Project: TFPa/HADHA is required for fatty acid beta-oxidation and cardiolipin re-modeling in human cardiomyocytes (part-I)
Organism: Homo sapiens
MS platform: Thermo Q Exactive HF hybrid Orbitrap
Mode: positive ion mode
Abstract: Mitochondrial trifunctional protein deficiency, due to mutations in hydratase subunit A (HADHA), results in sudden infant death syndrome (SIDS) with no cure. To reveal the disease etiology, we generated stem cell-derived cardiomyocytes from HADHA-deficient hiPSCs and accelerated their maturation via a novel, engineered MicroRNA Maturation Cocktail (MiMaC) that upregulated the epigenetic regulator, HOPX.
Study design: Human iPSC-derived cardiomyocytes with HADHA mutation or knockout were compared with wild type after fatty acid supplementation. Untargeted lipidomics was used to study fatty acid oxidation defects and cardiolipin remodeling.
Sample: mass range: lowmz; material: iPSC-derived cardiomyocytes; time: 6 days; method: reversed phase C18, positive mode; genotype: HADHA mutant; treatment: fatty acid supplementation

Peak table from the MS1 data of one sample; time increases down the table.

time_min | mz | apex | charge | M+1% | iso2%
11.23 | 198.177 | 2.6e5 | - | - | -
11.24 | 551.504 | 1.9e5 | - | - | -
11.24 | 841.762 | 2.1e6 | 1 | 62 | 20
11.24 | 810.791 | 1.8e6 | 1 | 55 | 20
11.24 | 563.540 | 1.8e6 | 1 | 45 | 5
11.24 | 867.777 | 1.7e6 | 1 | 54 | 22
11.24 | 987.835 | 1.5e6 | 1 | 58 | 23
11.24 | 537.524 | 1.3e6 | 1 | 34 | 6
11.24 | 815.746 | 7.3e5 | 1 | 56 | 11
11.24 | 906.884 | 7.2e5 | 1 | 66 | 24
11.24 | 589.555 | 5.9e5 | 1 | 49 | -
11.24 | 977.792 | 3.1e5 | 1 | 76 | 23
11.24 | 214.148 | 2.7e5 | - | - | -
11.24 | 577.519 | 2.6e5 | - | - | -
11.24 | 946.915 | 2.4e5 | 1 | 64 | -
11.24 | 951.777 | 2.1e5 | - | - | -
11.24 | 1066.972 | 2.1e5 | 1 | 97 | -
11.24 | 1012.924 | 1.9e5 | 1 | 78 | -
11.24 | 793.764 | 1.8e5 | - | - | -
11.24 | 998.907 | 1.7e5 | - | - | -
11.25 | 1026.942 | 9.7e5 | 1 | 90 | 32
11.25 | 1040.958 | 6.1e5 | 1 | 70 | 30
11.25 | 920.900 | 4.5e5 | 1 | 47 | -
11.25 | 889.839 | 4.0e5 | - | - | -
11.25 | 932.901 | 3.6e5 | 1 | 73 | 21
11.25 | 1052.958 | 3.5e5 | 1 | 86 | -
11.25 | 819.780 | 2.9e5 | 1 | 79 | -
11.25 | 880.868 | 2.8e5 | 1 | 55 | -
11.25 | 304.209 | 2.8e5 | - | - | -
11.25 | 845.795 | 2.5e5 | - | - | -
11.25 | 239.212 | 1.8e5 | - | - | -
11.25 | 894.884 | 1.6e5 | - | - | -
11.26 | 748.696 | 2.1e5 | 1 | 40 | -
11.26 | 152.047 | 2.1e5 | - | - | -
11.26 | 1019.778 | 2.0e5 | - | - | -
11.27 | 217.969 | 1.7e5 | - | - | -
11.27 | 210.313 | 1.6e5 | - | - | -
11.27 | 865.833 | 2.9e5 | - | - | -
11.28 | 210.058 | 2.7e5 | - | - | -
11.28 | 890.844 | 2.3e5 | - | - | -
11.28 | 887.825 | 2.1e5 | - | - | -
11.28 | 964.827 | 2.1e5 | - | - | -
11.29 | 939.856 | 2.1e5 | - | - | -
11.29 | 1008.895 | 1.0e6 | 1 | 83 | 35
11.29 | 135.084 | 6.2e5 | - | - | -
11.29 | 888.837 | 6.1e5 | - | - | -
11.29 | 918.847 | 4.7e5 | 1 | 57 | -
11.29 | 866.817 | 2.4e5 | 1 | 60 | -
11.30 | 912.838 | 6.6e5 | 1 | 83 | -
11.30 | 892.831 | 4.4e5 | 1 | 62 | 25
11.30 | 214.952 | 1.8e5 | - | - | -
11.30 | 943.807 | 1.7e5 | - | - | -
11.30 | 897.788 | 1.7e5 | 1 | 65 | -
11.30 | 944.862 | 1.7e5 | 1 | 66 | -
11.31 | 917.793 | 5.4e5 | 1 | 46 | -
11.31 | 210.084 | 2.7e5 | - | - | -
11.31 | 891.777 | 2.2e5 | - | - | -
11.31 | 218.084 | 2.1e5 | - | - | -
11.32 | 130.153 | 2.5e5 | - | - | -
11.32 | 190.050 | 1.7e5 | - | - | -
11.32 | 194.117 | 2.3e5 | - | - | -
11.32 | 214.145 | 1.7e5 | - | - | -
11.33 | 135.084 | 5.2e5 | - | - | -
11.33 | 227.206 | 2.3e5 | - | - | -
11.33 | 339.236 | 1.6e5 | - | - | -
11.34 | 279.173 | 3.2e5 | - | - | -
11.34 | 277.910 | 1.7e5 | - | - | -
11.34 | 218.920 | 2.2e5 | - | - | -
11.35 | 1034.911 | 5.8e5 | - | - | -
11.37 | 766.764 | 4.3e5 | - | - | -
11.37 | 338.233 | 7.7e5 | - | - | -
11.37 | 464.373 | 4.5e5 | - | - | -
11.37 | 436.342 | 4.3e5 | 1 | 27 | -
11.37 | 435.322 | 3.6e5 | 1 | 33 | -
11.37 | 353.252 | 3.2e5 | - | - | -
11.37 | 196.865 | 1.7e5 | - | - | -
11.38 | 492.404 | 1.6e6 | 1 | 32 | -
11.38 | 381.283 | 9.1e5 | - | - | -
11.38 | 211.193 | 8.0e5 | 1 | 10 | 45
11.38 | 1035.913 | 4.3e5 | 1 | 47 | -
11.38 | 279.177 | 4.1e5 | - | - | -
11.38 | 371.240 | 2.3e5 | - | - | -
11.38 | 239.225 | 2.3e5 | - | - | -
11.39 | 893.793 | 5.7e5 | - | - | -
11.39 | 920.812 | 4.7e5 | 1 | 35 | -
11.39 | 265.143 | 3.9e5 | - | - | -
11.39 | 767.767 | 2.5e5 | - | - | -
11.39 | 1039.865 | 2.3e5 | 1 | 75 | -
11.39 | 691.418 | 2.1e5 | 1 | 30 | -
11.40 | 236.073 | 9.0e5 | - | - | -
11.40 | 256.821 | 2.5e5 | - | - | -
11.40 | 450.358 | 2.0e5 | - | - | -
11.40 | 279.182 | 2.0e5 | - | - | -
11.40 | 214.952 | 1.9e5 | - | - | -
11.40 | 324.217 | 1.5e6 | 1 | 20 | -
11.40 | 352.248 | 1.4e6 | - | - | -
11.40 | 914.854 | 9.8e5 | 1 | 58 | 25
11.40 | 225.209 | 8.4e5 | - | - | -
11.40 | 323.196 | 7.1e5 | 1 | 18 | -
11.40 | 216.923 | 6.5e5 | - | - | -
11.40 | 317.115 | 5.8e5 | 1 | 27 | -
11.40 | 1013.850 | 5.3e5 | 1 | 63 | -
11.40 | 579.293 | 3.9e5 | - | - | -
11.40 | 206.894 | 2.1e5 | - | - | -
11.40 | 297.290 | 1.7e5 | - | - | -
11.40 | 315.210 | 1.7e5 | - | - | -
11.40 | 274.274 | 1.6e5 | - | - | -
11.41 | 919.808 | 6.1e5 | - | - | -
11.41 | 894.796 | 2.9e5 | - | - | -
11.41 | 429.240 | 2.1e5 | - | - | -
11.41 | 132.166 | 2.1e5 | - | - | -
11.42 | 135.084 | 5.2e5 | - | - | -
11.42 | 164.920 | 1.7e5 | - | - | -
11.42 | 130.166 | 3.0e5 | - | - | -
11.42 | 200.192 | 1.6e5 | - | - | -
11.43 | 415.211 | 2.1e5 | - | - | -
11.44 | 940.869 | 2.6e5 | 1 | 74 | -
11.44 | 192.074 | 2.4e5 | - | - | -
11.44 | 750.558 | 2.2e5 | - | - | -
11.45 | 132.138 | 1.0e6 | - | - | -
11.45 | 1016.958 | 7.6e5 | 1 | 67 | 25
11.45 | 1042.974 | 2.8e5 | 1 | 71 | -
11.45 | 953.792 | 2.8e5 | 1 | 58 | -
11.45 | 963.835 | 1.5e6 | - | - | -
11.45 | 1002.942 | 1.2e6 | 1 | 64 | 25
11.45 | 991.945 | 8.8e5 | - | - | -
11.45 | 951.914 | 6.4e5 | 1 | 28 | -
11.45 | 961.890 | 6.0e5 | - | - | -
11.45 | 135.084 | 5.5e5 | - | - | -
11.45 | 1028.957 | 5.3e5 | - | - | -
11.45 | 887.794 | 4.2e5 | - | - | -
11.45 | 965.840 | 3.2e5 | - | - | -
11.45 | 936.885 | 3.2e5 | - | - | -
11.45 | 988.925 | 2.8e5 | 1 | 29 | -
11.45 | 910.861 | 2.0e5 | - | - | -
11.45 | 970.765 | 1.6e5 | - | - | -
11.47 | 214.102 | 1.2e6 | - | - | -
11.47 | 130.165 | 3.5e5 | - | - | -
11.48 | 216.095 | 8.1e5 | - | - | -
11.48 | 214.105 | 5.0e5 | - | - | -
11.48 | 217.968 | 2.2e5 | - | - | -
11.48 | 210.314 | 2.0e5 | - | - | -
11.48 | 214.031 | 1.7e5 | - | - | -
11.48 | 214.071 | 2.9e5 | - | - | -
11.48 | 213.232 | 2.2e5 | - | - | -
11.49 | 885.788 | 2.3e6 | 1 | 61 | -
11.49 | 976.926 | 2.3e6 | 1 | 66 | 21
11.49 | 990.941 | 1.2e6 | - | - | -
11.49 | 950.911 | 1.1e6 | - | - | -
11.49 | 964.837 | 1.0e6 | - | - | -
11.49 | 964.924 | 6.8e5 | 1 | 62 | -
11.49 | 279.141 | 5.2e5 | - | - | -
11.49 | 962.908 | 4.8e5 | 1 | 61 | -
11.49 | 927.778 | 4.6e5 | 1 | 56 | 36
11.49 | 1029.961 | 3.3e5 | - | - | -
11.49 | 226.708 | 3.1e5 | - | - | -
11.49 | 992.948 | 2.6e5 | - | - | -
11.49 | 663.454 | 2.3e5 | - | - | -
11.49 | 579.535 | 2.3e5 | - | - | -
11.49 | 605.551 | 2.1e5 | - | - | -
11.49 | 987.905 | 2.1e5 | - | - | -
11.49 | 282.168 | 1.8e5 | - | - | -
11.49 | 382.286 | 1.8e5 | - | - | -
11.49 | 969.762 | 1.7e5 | - | - | -
11.49 | 226.715 | 1.7e5 | - | - | -
11.50 | 989.850 | 4.9e5 | - | - | -
11.50 | 888.838 | 3.5e5 | - | - | -
11.50 | 480.396 | 3.0e5 | - | - | -
11.50 | 304.212 | 2.9e5 | - | - | -
11.50 | 435.322 | 2.8e5 | - | - | -
11.50 | 893.794 | 1.6e5 | - | - | -
11.50 | 152.047 | 1.9e5 | - | - | -
11.50 | 158.154 | 1.8e5 | - | - | -
11.50 | 158.964 | 1.6e5 | - | - | -
11.51 | 279.145 | 4.3e5 | - | - | -
11.51 | 130.153 | 2.6e5 | - | - | -
11.52 | 990.854 | 3.2e5 | - | - | -
11.52 | 303.147 | 2.0e5 | - | - | -
11.52 | 867.776 | 1.9e5 | 1 | 77 | -
11.52 | 196.159 | 1.8e5 | - | - | -
11.53 | 226.951 | 5.3e5 | - | - | -
11.53 | 130.161 | 7.4e5 | - | - | -
11.53 | 1015.866 | 2.2e5 | 1 | 63 | -
11.53 | 138.091 | 2.0e5 | - | - | -
11.53 | 256.821 | 1.7e5 | - | - | -
11.54 | 338.342 | 2.7e5 | - | - | -
11.55 | 836.807 | 2.4e5 | - | - | -
11.55 | 214.033 | 2.2e5 | - | - | -
11.55 | 862.823 | 4.6e5 | 1 | 58 | -
11.56 | 780.782 | 6.8e5 | 1 | 45 | -
11.56 | 224.201 | 2.3e5 | - | - | -
11.56 | 1054.973 | 2.0e5 | - | - | -
11.57 | 1010.911 | 1.4e6 | 1 | 73 | 35
11.57 | 732.661 | 4.9e5 | - | - | -
11.57 | 746.630 | 3.3e5 | - | - | -
11.58 | 188.055 | 6.3e5 | - | - | -
11.58 | 753.732 | 3.8e5 | - | - | -
11.59 | 795.777 | 7.6e5 | - | - | -
11.59 | 165.164 | 2.4e5 | - | - | -
11.59 | 749.123 | 2.3e5 | - | - | -
11.60 | 287.273 | 1.6e6 | 1 | 29 | -
11.60 | 367.407 | 1.2e6 | - | - | -
11.60 | 371.312 | 1.2e6 | - | - | -
11.60 | 215.179 | 1.1e6 | - | - | -
11.60 | 285.258 | 1.1e6 | - | - | -
11.60 | 214.102 | 1.1e6 | - | - | -
11.60 | 301.289 | 8.5e5 | - | - | -
11.60 | 193.195 | 8.0e5 | - | - | -
11.60 | 751.707 | 7.6e5 | - | - | -
11.60 | 808.789 | 7.1e5 | 1 | 76 | -
11.60 | 163.148 | 6.4e5 | - | - | -
11.60 | 241.195 | 5.4e5 | - | - | -
11.60 | 231.211 | 3.0e5 | - | - | -
11.60 | 121.101 | 2.6e5 | - | - | -
11.60 | 159.117 | 2.5e5 | - | - | -
11.60 | 203.179 | 2.3e6 | 1 | 12 | -
11.60 | 707.671 | 2.0e6 | 1 | 62 | 13
11.60 | 259.242 | 1.8e6 | 1 | 16 | -
11.60 | 219.211 | 1.8e6 | - | - | -
11.60 | 189.164 | 1.7e6 | - | - | -
11.60 | 229.195 | 1.5e6 | - | - | -
11.60 | 181.421 | 1.4e6 | - | - | -
11.60 | 273.257 | 1.3e6 | - | - | -
11.60 | 247.242 | 1.3e6 | - | - | -
11.60 | 205.195 | 1.3e6 | - | - | -
11.60 | 133.101 | 1.2e6 | - | - | -
11.60 | 181.427 | 9.3e5 | - | - | -
11.60 | 245.226 | 8.8e5 | - | - | -
11.60 | 131.085 | 6.6e5 | - | - | -
11.60 | 737.695 | 6.1e5 | 1 | 65 | -
11.60 | 752.726 | 6.0e5 | - | - | -
11.60 | 179.179 | 5.7e5 | - | - | -
11.60 | 261.258 | 5.2e5 | - | - | -
11.60 | 372.320 | 3.6e5 | - | - | -
11.60 | 234.229 | 2.3e5 | - | - | -
11.60 | 255.211 | 1.7e5 | - | - | -
11.60 | 123.117 | 1.7e5 | - | - | -
11.61 | 181.176 | 1.6e6 | 2 | 15 | -
11.61 | 313.289 | 1.4e6 | - | - | -
11.61 | 201.164 | 8.8e5 | - | - | -
11.61 | 299.273 | 6.6e5 | - | - | -
11.61 | 1036.926 | 5.6e5 | - | - | -
11.61 | 145.101 | 3.0e5 | - | - | -
11.61 | 249.258 | 2.8e5 | - | - | -
11.61 | 205.092 | 2.5e5 | - | - | -
11.62 | 360.830 | 8.6e5 | - | - | -
11.62 | 378.179 | 8.1e5 | - | - | -
11.62 | 176.151 | 2.7e5 | - | - | -
11.62 | 286.261 | 2.6e5 | - | - | -
11.62 | 368.402 | 2.1e5 | - | - | -
11.62 | 719.362 | 2.0e5 | - | - | -
11.62 | 233.226 | 1.2e6 | - | - | -
11.62 | 217.195 | 1.1e6 | - | - | -
11.62 | 304.213 | 5.9e5 | - | - | -
11.63 | 369.316 | 2.3e6 | - | - | -
11.63 | 794.774 | 8.2e5 | - | - | -
11.63 | 271.242 | 5.9e5 | - | - | -
11.63 | 148.120 | 5.2e5 | - | - | -
11.63 | 367.336 | 4.2e5 | - | - | -
11.63 | 915.856 | 2.4e5 | - | - | -
11.64 | 565.555 | 1.6e6 | 1 | 35 | -
11.64 | 890.853 | 1.6e6 | 1 | 53 | -
11.64 | 591.571 | 1.3e6 | 1 | 48 | -
11.64 | 869.793 | 8.4e5 | 1 | 65 | -
11.64 | 745.626 | 8.1e5 | - | - | -
11.64 | 447.347 | 7.0e5 | - | - | -
11.64 | 934.916 | 5.0e5 | 1 | 67 | -
11.64 | 941.872 | 2.9e5 | - | - | -
11.64 | 908.900 | 2.3e5 | - | - | -
11.64 | 350.254 | 2.2e5 | - | - | -
11.66 | 940.869 | 3.7e5 | - | - | -
11.67 | 843.777 | 3.6e5 | - | - | -
11.67 | 914.852 | 3.4e5 | - | - | -
11.67 | 895.808 | 2.5e5 | - | - | -
11.67 | 279.152 | 1.0e6 | 1 | 14 | -
11.67 | 214.032 | 1.9e5 | - | - | -
11.68 | 415.211 | 2.1e5 | - | - | -
11.68 | 190.050 | 1.9e5 | - | - | -
11.69 | 216.923 | 6.7e5 | - | - | -
11.69 | 124.087 | 3.4e5 | - | - | -
11.69 | 303.147 | 2.8e5 | - | - | -
11.69 | 218.920 | 2.3e5 | - | - | -
11.69 | 196.865 | 1.8e5 | - | - | -
11.70 | 226.951 | 5.6e5 | - | - | -
11.70 | 429.240 | 1.8e5 | - | - | -
11.70 | 130.154 | 2.7e5 | - | - | -
11.70 | 194.118 | 2.0e5 | - | - | -
11.70 | 214.109 | 1.8e5 | - | - | -
11.71 | 214.101 | 9.7e5 | - | - | -
11.71 | 135.084 | 6.2e5 | - | - | -
11.71 | 210.058 | 2.2e5 | - | - | -
11.71 | 158.964 | 1.6e5 | - | - | -
11.72 | 213.230 | 1.6e5 | - | - | -
11.72 | 149.030 | 2.8e5 | - | - | -
11.72 | 166.098 | 1.7e5 | - | - | -
11.74 | 324.217 | 1.1e6 | - | - | -
11.74 | 794.797 | 5.5e5 | 1 | 58 | 12
11.74 | 383.367 | 4.7e5 | 1 | 39 | -
11.74 | 149.016 | 3.6e5 | - | - | -
11.74 | 130.153 | 3.1e5 | - | - | -
11.74 | 239.149 | 1.8e5 | - | - | -
11.74 | 799.750 | 1.7e5 | - | - | -
11.75 | 302.144 | 2.2e6 | - | - | -
11.75 | 942.885 | 4.6e5 | 1 | 74 | 27
11.75 | 916.869 | 4.6e5 | 1 | 74 | 14
11.75 | 921.824 | 2.7e5 | 1 | 79 | -
11.75 | 947.839 | 2.4e5 | 1 | 58 | -
11.78 | 325.220 | 2.6e5 | - | - | -
11.78 | 1056.988 | 2.2e5 | 1 | 81 | -
11.78 | 986.910 | 2.0e6 | 1 | 75 | 29
11.78 | 965.851 | 1.0e6 | 1 | 58 | 27
11.78 | 991.866 | 7.8e5 | 1 | 60 | 21
11.78 | 1013.928 | 4.2e5 | - | - | -
11.78 | 1030.972 | 3.8e5 | 1 | 79 | -
11.78 | 1044.988 | 2.4e5 | 1 | 64 | -
11.78 | 1018.973 | 1.8e5 | - | - | -
11.78 | 1071.004 | 1.6e5 | - | - | -
11.80 | 908.864 | 1.5e6 | 1 | 67 | 18
11.80 | 939.834 | 7.6e5 | 1 | 59 | -
11.80 | 913.820 | 3.6e5 | 1 | 71 | -
11.80 | 1004.957 | 3.4e5 | 1 | 84 | -
11.80 | 230.140 | 2.7e5 | - | - | -
11.80 | 130.153 | 2.6e5 | - | - | -
11.80 | 1017.881 | 2.1e5 | 1 | 90 | -
11.81 | 1012.926 | 5.0e5 | - | - | -
11.81 | 978.941 | 2.6e5 | 1 | 57 | -
11.81 | 206.894 | 2.3e5 | - | - | -
11.82 | 350.254 | 1.9e5 | - | - | -
11.83 | 198.177 | 2.6e5 | - | - | -
11.83 | 279.136 | 2.0e5 | - | - | -
11.83 | 579.293 | 3.2e5 | 1 | 51 | -
11.83 | 691.418 | 1.9e5 | - | - | -
11.83 | 279.182 | 1.9e5 | - | - | -
11.84 | 436.342 | 2.7e5 | 1 | 26 | -
11.84 | 1040.947 | 1.6e5 | - | - | -
11.85 | 317.115 | 5.0e5 | - | - | -
11.86 | 130.166 | 3.2e5 | - | - | -
11.86 | 808.812 | 6.9e5 | 1 | 59 | 18
11.86 | 1038.941 | 3.8e5 | 1 | 76 | -
11.86 | 214.033 | 1.9e5 | - | - | -
11.87 | 813.766 | 1.9e5 | - | - | -
11.88 | 132.138 | 1.0e6 | - | - | -
11.88 | 450.358 | 2.5e5 | - | - | -
11.88 | 217.968 | 1.9e5 | - | - | -
11.88 | 196.865 | 1.7e5 | - | - | -
11.89 | 198.177 | 2.5e5 | - | - | -
11.90 | 130.161 | 7.0e5 | - | - | -
11.90 | 918.884 | 2.7e5 | - | - | -
11.90 | 213.232 | 2.0e5 | - | - | -
11.90 | 214.144 | 1.6e5 | - | - | -
11.91 | 892.869 | 6.0e5 | 1 | 69 | 28
11.91 | 871.809 | 4.4e5 | 1 | 50 | -
11.91 | 897.824 | 3.3e5 | 1 | 51 | -
11.91 | 919.887 | 2.5e5 | 1 | 23 | -
11.91 | 936.929 | 2.1e5 | - | - | -
11.91 | 201.058 | 2.0e5 | - | - | -
11.91 | 214.952 | 1.8e5 | - | - | -
11.91 | 279.187 | 1.6e5 | - | - | -
11.91 | 866.853 | 9.5e5 | 1 | 70 | -
11.91 | 125.107 | 5.6e5 | - | - | -
11.91 | 214.109 | 3.2e5 | - | - | -
11.91 | 593.586 | 2.7e5 | 1 | 58 | -
11.91 | 281.843 | 1.8e5 | - | - | -
11.92 | 256.821 | 3.2e5 | - | - | -
11.93 | 369.351 | 2.2e6 | 1 | 36 | -
11.93 | 752.728 | 5.1e5 | 1 | 44 | -
11.93 | 494.411 | 1.7e5 | - | - | -
11.93 | 757.682 | 1.6e5 | - | - | -
11.94 | 970.914 | 1.7e5 | - | - | -
11.95 | 750.557 | 3.2e5 | - | - | -
11.95 | 944.900 | 2.1e5 | - | - | -
11.95 | 190.050 | 2.1e5 | - | - | -
11.95 | 465.376 | 2.0e5 | - | - | -
11.96 | 1020.899 | 2.2e5 | - | - | -
11.96 | 130.153 | 3.4e5 | - | - | -
11.96 | 280.154 | 2.0e5 | - | - | -
11.97 | 1014.941 | 8.3e5 | 1 | 82 | 28
11.97 | 822.827 | 7.9e5 | 1 | 73 | 16
11.97 | 1019.895 | 2.1e5 | - | - | -
11.97 | 279.182 | 1.8e5 | - | - | -
11.97 | 186.054 | 1.7e5 | - | - | -
11.97 | 988.926 | 1.7e6 | 1 | 67 | 31
11.97 | 993.881 | 4.0e5 | 1 | 78 | -
11.97 | 1059.003 | 3.0e5 | 1 | 71 | -
11.97 | 1073.019 | 1.8e5 | - | - | -
11.97 | 210.313 | 1.7e5 | - | - | -
11.98 | 962.911 | 1.3e6 | 1 | 68 | 24
11.99 | 936.896 | 5.2e5 | 1 | 66 | -
11.99 | 967.866 | 3.8e5 | 1 | 46 | -
11.99 | 1032.987 | 2.3e5 | 1 | 65 | -
11.99 | 764.574 | 1.9e5 | - | - | -
12.00 | 663.453 | 3.1e5 | - | - | -
12.00 | 1041.960 | 2.4e5 | - | - | -
12.00 | 214.033 | 2.4e5 | - | - | -
12.00 | 213.229 | 1.8e5 | - | - | -
12.01 | 254.824 | 2.8e5 | - | - | -
12.02 | 1040.957 | 3.6e5 | - | - | -
12.02 | 339.236 | 2.2e5 | - | - | -
12.02 | 836.843 | 1.2e6 | 1 | 60 | 20
12.02 | 130.153 | 3.5e5 | - | - | -
